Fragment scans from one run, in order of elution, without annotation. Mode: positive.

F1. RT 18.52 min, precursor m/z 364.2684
346.1837(100),313.2018(85),309.1827(72),328.1552(62),347.1703(57),98.0661(56),345.2098(53),178.0876(46),268.0878(45),337.3588(44),103.0274(41),348.1116(41),283.1190(40),347.3529(40)

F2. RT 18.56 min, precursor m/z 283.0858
283.0891(100),255.0942(28),254.0815(12),256.0880(6),131.0569(4),253.0760(3),257.0730(2),113.0219(2),252.1159(2),115.0508(2),130.0626(2),95.0915(2),105.0278(2),118.0745(2)

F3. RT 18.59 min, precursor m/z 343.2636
98.9834(100),91.0500(26),261.1802(26),309.1912(18),326.2458(14),341.1973(14),305.0617(14),325.2787(13),105.0778(13),156.0896(12),265.1753(11),307.2605(11),283.1127(11),95.0824(11)

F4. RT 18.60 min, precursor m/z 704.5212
704.5202(100),357.2002(28),702.4565(19),687.4773(15),333.2171(15),339.0854(15),349.2511(15),495.3416(12),433.3017(12),283.0901(11),407.2910(11),132.0885(11),465.3449(10),317.1078(9)

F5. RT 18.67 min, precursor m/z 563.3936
417.3426(100),563.3881(72),561.2985(57),399.3338(55),431.2004(37),105.0801(34),400.3501(34),560.3194(33),462.2078(32),498.1858(31),387.1934(30),280.1752(29),546.2612(29),337.2285(29)

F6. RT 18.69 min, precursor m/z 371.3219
268.2635(100),269.2701(15),353.2493(8),323.1592(2),355.2495(2)

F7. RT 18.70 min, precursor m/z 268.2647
268.2648(100),105.0785(27),173.1297(18),99.0411(18),94.0558(16),100.0770(15),109.0473(15),103.0515(12),155.0880(12),252.1385(11),93.0365(8),130.0569(7),147.0808(5),252.9582(4)

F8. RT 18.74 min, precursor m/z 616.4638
616.4598(100),599.4285(93),291.2087(52),117.0900(38),349.2564(37),600.4250(20),109.0986(20),367.2484(18),543.4065(13),453.1469(12),270.0246(11),130.0389(10),466.3285(10),285.1381(10)

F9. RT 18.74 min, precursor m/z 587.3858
587.3826(100),557.3748(21),440.3144(14),558.3773(9),569.3694(8),515.3551(5),441.3181(4),394.2981(4),570.3786(2),516.3603(2),559.3702(2),98.0923(2),381.2909(2),585.3411(2)

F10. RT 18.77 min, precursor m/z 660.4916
643.4792(100),644.4546(89),407.2984(66),270.0276(57),307.1908(43),291.2136(42),295.2131(40),277.1742(38),355.2496(38),288.0988(36),411.2904(34),532.2801(34),500.2079(34),327.1497(29)

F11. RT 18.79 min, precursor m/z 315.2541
105.0686(100),313.1336(59),106.0789(51),299.2370(51),91.0519(45),263.2130(42),245.0522(40),297.2025(38),121.0970(35),129.0611(35),130.0630(31),149.1236(30),289.0935(30),274.1780(29)

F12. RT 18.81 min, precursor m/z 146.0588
126.0329(100),115.0285(84),113.0389(55),112.0165(42),98.9113(32),113.9206(24)

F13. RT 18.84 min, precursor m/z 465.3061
397.3074(100),415.3196(53),355.2486(27),373.2559(16),379.2995(8),95.0803(5),107.0843(5),398.3033(4),285.2383(4),109.1010(4),356.2643(3),127.0414(3),429.2838(3),105.0755(3)

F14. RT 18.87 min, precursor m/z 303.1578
303.1584(100),91.0514(30),119.0738(11),117.0591(10),212.2408(9),122.0369(6),272.0200(6),285.1273(6),123.1217(6),98.0569(6),109.0963(6),301.2021(5),105.0635(5),122.0990(5)

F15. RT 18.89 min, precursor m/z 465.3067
355.2468(100),397.3128(63),415.3160(35),373.2581(27),356.2550(16),111.1158(9),97.0243(7),95.0818(7),109.0261(7),379.3029(7),374.2597(6),429.2876(4),107.0809(4),357.2498(3)

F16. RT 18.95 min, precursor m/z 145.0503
113.0268(100),112.0221(35),91.0539(29),87.0140(27),115.0201(21),114.0296(16),112.9289(4)

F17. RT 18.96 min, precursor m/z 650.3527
650.3495(100),376.2697(6),397.1491(5),374.2553(4),647.2072(4),648.3926(4),487.2896(4),537.4945(4),354.1469(4),373.2574(3),305.1637(3),315.1840(3),293.1573(3),146.0511(3)

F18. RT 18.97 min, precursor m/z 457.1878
314.1281(100),315.1311(60),342.1229(34),455.3179(19),280.1267(15),423.2639(15),130.0451(13),268.1040(12),97.0640(12),343.1295(11),269.0891(11),441.2972(10),326.1671(10),408.1651(9)

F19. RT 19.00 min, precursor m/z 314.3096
296.2903(100),314.3078(38),297.2926(24),119.0864(10),281.2102(6),299.0444(5),299.1673(5),144.0915(4),283.3082(4),298.2972(4),131.0868(4),295.0922(4),107.0852(4),269.0205(4)

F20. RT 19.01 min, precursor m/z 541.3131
541.3051(100),539.2274(56),383.1910(20),367.2038(17),441.3154(16),527.3427(14),286.1485(14),123.0436(13),257.0956(13),526.3312(13),305.1654(13),326.1451(12),349.1785(12),342.3271(12)

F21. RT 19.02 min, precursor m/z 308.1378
105.0666(100),131.0783(54),129.0558(41),290.0792(36),289.1741(35),97.1011(34),261.1106(34),306.1747(31),261.1943(31),163.0855(29),169.0979(29),271.1996(29),111.0357(28),269.2010(28)

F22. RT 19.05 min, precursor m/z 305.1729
305.1721(100),289.1731(13),91.0507(10),130.0641(9),119.0677(8),118.0708(8),288.1549(7),110.0715(7),271.2254(7),131.1208(6),111.0636(6),285.1339(6),106.0771(5),97.0147(5)

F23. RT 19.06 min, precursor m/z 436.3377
365.2846(100),383.2958(28),366.2831(22),283.2093(20),401.3061(18),347.2654(10),402.3164(8),384.2948(8),403.2554(7),367.2846(7),284.2057(7),419.2568(7),323.2232(6),434.2816(5)

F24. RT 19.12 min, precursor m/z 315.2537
267.1458(100),279.2247(93),117.0488(65),296.2870(55),313.1592(54),297.1984(54),128.0591(42),281.0656(41),144.0552(35),93.0019(34),313.3174(34),299.2130(31),299.2864(30),105.0738(29)

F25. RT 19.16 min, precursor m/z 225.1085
115.0542(100),140.0487(16),169.0746(9),116.0611(7),141.0569(6),102.0467(5),206.0992(4),113.0326(3),205.0782(3),91.0508(3),105.0313(3),180.0703(3),168.0637(3),155.0598(3)

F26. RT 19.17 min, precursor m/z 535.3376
105.0696(100),533.2788(15),385.2148(11),485.2971(10),106.0702(9),411.2541(9),365.3102(9),121.0925(9),357.2133(9),500.3100(9),103.0520(8),100.0714(8),119.0886(8),133.0741(8)

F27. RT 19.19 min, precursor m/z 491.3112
105.0687(100),106.0694(11),269.1524(10),103.0511(7),131.0714(6),489.2706(5),91.0520(4),107.0454(4),283.1738(4),313.1803(3),411.2465(3),435.3171(3),287.1886(3),133.0843(3)

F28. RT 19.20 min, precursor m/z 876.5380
105.0625(100),106.0715(77),861.4962(55),487.2560(50),491.2927(47),471.2204(41),723.4733(39),649.3251(37),518.2888(34),339.0829(33),492.1276(33),403.1722(32),552.5673(31),860.5036(31)

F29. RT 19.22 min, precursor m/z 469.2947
105.0698(100),469.2988(11),133.0815(7),103.0459(6),467.1996(6),356.2521(5),106.0807(5),122.0831(5),305.1439(5),419.1434(4),450.3376(4),429.2448(4),333.2239(4),436.2768(4)

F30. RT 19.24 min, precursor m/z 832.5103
832.5094(100),105.0673(86),816.4827(39),106.0789(20),815.5095(18),446.1122(17),269.1434(14),411.2585(11),442.3367(8),441.2761(7),478.2427(7),446.2587(7),283.1665(7),131.0811(6)

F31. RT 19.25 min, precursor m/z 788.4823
788.4779(100),105.0691(33),771.4543(24),772.4580(17),106.0684(8),133.0843(5),269.1596(5),773.4648(5),305.1633(3),313.1769(2),270.1604(2),336.1134(2),441.2882(2),411.2564(2)

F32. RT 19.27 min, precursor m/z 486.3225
96.0402(100),486.3190(46),468.3126(21),450.3056(18),469.3097(16),396.3409(8),97.0553(7),484.2740(6),451.2972(6),389.2773(5),355.2450(4),433.2857(4),431.3751(4),345.1699(4)

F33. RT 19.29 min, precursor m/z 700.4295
700.4284(100),683.4061(51),105.0686(45),684.4026(25),411.2686(15),412.2822(6),313.1738(6),269.1557(6),698.4988(6),309.1875(6),685.4022(5),579.3378(4),429.2851(4),305.1798(3)

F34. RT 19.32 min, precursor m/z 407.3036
355.2640(100),371.2615(96),335.2344(53),372.2621(39),373.2746(39),353.2445(39),337.2545(30),105.0673(28),356.2758(22),325.2528(17),119.0853(16),354.2494(16),389.2734(15),388.2599(15)

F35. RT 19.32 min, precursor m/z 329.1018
293.2037(100),98.9821(99),130.0747(62),105.0711(60),282.2803(54),117.0798(42),125.0607(38),313.1291(34),109.0196(33),121.0689(32),311.2455(32),327.1800(31),111.0749(30),109.1111(30)

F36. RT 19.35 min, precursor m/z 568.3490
105.0696(100),551.3227(83),269.1554(44),447.2563(37),103.0514(26),552.3069(25),133.0827(19),313.1809(17),359.2010(15),106.0680(15),566.3847(14),403.2360(12),295.1718(12),413.2744(10)

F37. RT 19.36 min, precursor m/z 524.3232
356.0533(100),105.0711(49),507.2929(34),522.3643(27),144.0473(23),403.2351(22),279.0269(17),106.0688(16),380.1370(15),509.2829(13),313.1698(11),116.0469(10),381.1541(10),357.0810(9)

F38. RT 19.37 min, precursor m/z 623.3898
105.0637(100),413.2646(63),623.3929(36),414.2544(27),341.1958(22),333.2172(17),305.1791(16),489.2731(13),361.2376(12),563.2112(12),447.1591(12),133.0955(11),420.2404(11),533.3127(11)

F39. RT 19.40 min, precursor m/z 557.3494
105.0677(100),121.0615(29),269.1515(11),103.0500(8),445.2592(8),131.0802(7),91.0475(6),133.0847(6),299.1725(6),456.2496(6),279.1568(5),106.0908(5),405.1004(5),108.0800(4)

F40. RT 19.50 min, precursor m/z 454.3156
355.2636(100),401.2682(44),356.2643(19),402.2689(14),373.2683(12),105.0684(9),107.0812(4),319.2440(4),337.2478(3),357.2740(3),93.0647(3),131.0868(2),91.0508(2),413.2636(2)

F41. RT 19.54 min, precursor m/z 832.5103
832.5022(100),105.0681(41),816.4834(30),121.0624(20),815.4719(19),817.4919(12),106.0788(5),270.1591(4),443.2644(3),445.2503(3),309.2016(2),490.2907(2),119.0838(2),122.0614(2)

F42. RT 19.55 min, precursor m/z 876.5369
860.5104(100),121.0624(88),105.0740(72),876.5269(52),489.2212(44),861.4998(36),358.2431(34),356.2567(32),337.1718(30),313.1750(28),360.1350(28),307.2524(27),566.1846(27),821.3049(27)

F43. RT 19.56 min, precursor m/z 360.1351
314.1273(100),360.1348(66),315.1316(25),167.0643(3),316.1375(3)

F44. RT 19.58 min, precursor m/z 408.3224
355.2618(100),373.2710(68),408.3261(61),110.0680(40),353.2455(35),356.2629(35),371.2560(24),105.0730(19),354.2509(17),374.2820(17),338.2596(9),390.3013(8),372.2593(8),337.2539(8)

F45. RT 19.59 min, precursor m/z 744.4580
744.4530(100),727.4246(30),105.0686(29),728.4251(18),121.0643(11),269.1505(4),729.4315(3),623.3641(2),133.0834(2),106.0728(2),313.1843(2),103.0519(2),445.2582(2),122.0688(2)

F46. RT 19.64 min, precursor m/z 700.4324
700.4278(100),683.4003(54),105.0686(44),684.3992(22),121.0635(18),579.3340(5),685.4142(5),269.1480(5),313.1814(5),133.0847(4),103.0513(4),106.0696(4),309.1906(4),580.3417(3)

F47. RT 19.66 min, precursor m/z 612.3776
595.3461(100),105.0690(66),612.3732(60),121.0635(29),596.3511(28),491.2806(22),269.1572(17),313.1770(11),106.0719(6),133.0853(6),492.2937(5),103.0515(5),131.0784(4),401.2308(4)

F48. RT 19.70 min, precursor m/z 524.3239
105.0674(100),403.2311(60),507.2983(48),121.0627(34),269.1536(27),508.3027(19),404.2338(15),103.0521(15),313.1744(14),359.2042(9),315.1836(9),106.0778(7),133.0871(7),509.3018(6)

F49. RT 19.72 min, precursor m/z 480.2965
105.0679(100),359.2076(98),121.0626(37),269.1520(24),463.2703(23),360.2052(20),464.2809(15),315.1828(8),133.0869(8),103.0519(7),361.2150(6),91.0512(6),106.0690(6),271.1501(5)

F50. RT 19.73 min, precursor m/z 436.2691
315.1806(100),105.0703(64),316.1819(30),103.0480(17),383.2889(17),365.2814(16),121.0620(15),419.2320(15),269.1679(11),366.2880(11),401.2394(11),420.2399(8),385.2346(8),119.0784(8)

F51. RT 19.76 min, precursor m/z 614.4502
595.3496(100),105.0708(85),612.3867(52),596.3482(43),121.0622(40),269.1642(30),597.3547(24),349.2528(23),313.1732(21),103.0530(21),491.2908(17),492.2948(16),611.4326(16),117.0888(14)

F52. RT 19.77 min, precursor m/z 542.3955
101.0573(100),525.3580(15),460.3557(13),333.2215(10),526.3871(10),540.3498(9),121.0990(8),309.2367(8),540.2264(7),505.3112(7),459.3539(7),470.3118(6),507.3255(6),373.2748(6)

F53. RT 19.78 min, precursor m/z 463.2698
395.2870(100),461.2549(87),105.0740(45),103.0431(36),285.2133(26),402.1544(24),413.2996(23),444.3017(23),389.2863(22),94.0662(22),343.1755(22),418.2455(22),104.0637(21),309.1589(21)

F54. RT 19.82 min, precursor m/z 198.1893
107.0490(100),91.0511(89),103.0511(60),133.0963(51),109.0623(40),105.0630(36),123.0851(35),115.0285(35),168.0944(35),95.0839(33),99.0504(33),118.0683(32),129.0705(32),97.0161(31)

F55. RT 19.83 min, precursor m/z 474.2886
474.2926(100),357.2740(61),413.2649(41),109.0942(32),107.0841(26),441.3341(22),312.0725(21),455.3614(21),333.1087(19),472.3708(19),456.3135(18),459.3151(18),275.1839(17),339.1891(16)

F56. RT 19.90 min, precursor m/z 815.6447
387.3264(100),369.3146(73),388.3288(69),370.3184(51),389.3323(15),351.3028(13),405.3284(13),371.3220(12),406.3387(10),425.2238(9),426.2981(9),358.2861(8),352.3127(5),427.2469(4)

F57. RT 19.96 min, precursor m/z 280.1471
280.1458(100),263.1858(67),121.0235(42),167.0640(32),123.0709(30),106.0615(29),135.1152(28),95.0475(26),135.0627(25),120.0856(24),186.0724(24),261.1813(24),113.0342(22),140.0482(22)

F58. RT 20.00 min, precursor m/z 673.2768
348.1321(100),349.1316(24),347.2552(13),326.1452(10),280.1454(9),351.2024(6),387.2822(6),389.1698(5),343.1480(5),307.1968(5),554.3995(4),369.2520(4),327.1540(4),370.1929(3)

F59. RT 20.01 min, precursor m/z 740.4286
348.1313(100),326.1509(30),280.1453(17),349.1411(17),347.2524(13),413.2566(10),327.1520(7),412.2640(6),389.1656(6),551.4987(5),429.2526(5),307.1828(5),411.2521(4),415.2644(4)

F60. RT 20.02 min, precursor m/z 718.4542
326.1500(100),280.1454(41),327.1530(19),281.1489(8),328.1568(4),262.1327(3)

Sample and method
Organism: Bacteria (unidentified marine isolate)
Acquired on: micrOTOF-Q II
Preparation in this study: Cultures in A1 liquid medium extracted with ethyl acetate; reverse phase C18 LC-MS on micrOTOF-Q II, electrospray positive mode.
Insecticidal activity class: C
Medium: A1 liquid medium
Extract: ethyl acetate
Method: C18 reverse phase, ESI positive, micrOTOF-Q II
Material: bacterial culture extract
Study: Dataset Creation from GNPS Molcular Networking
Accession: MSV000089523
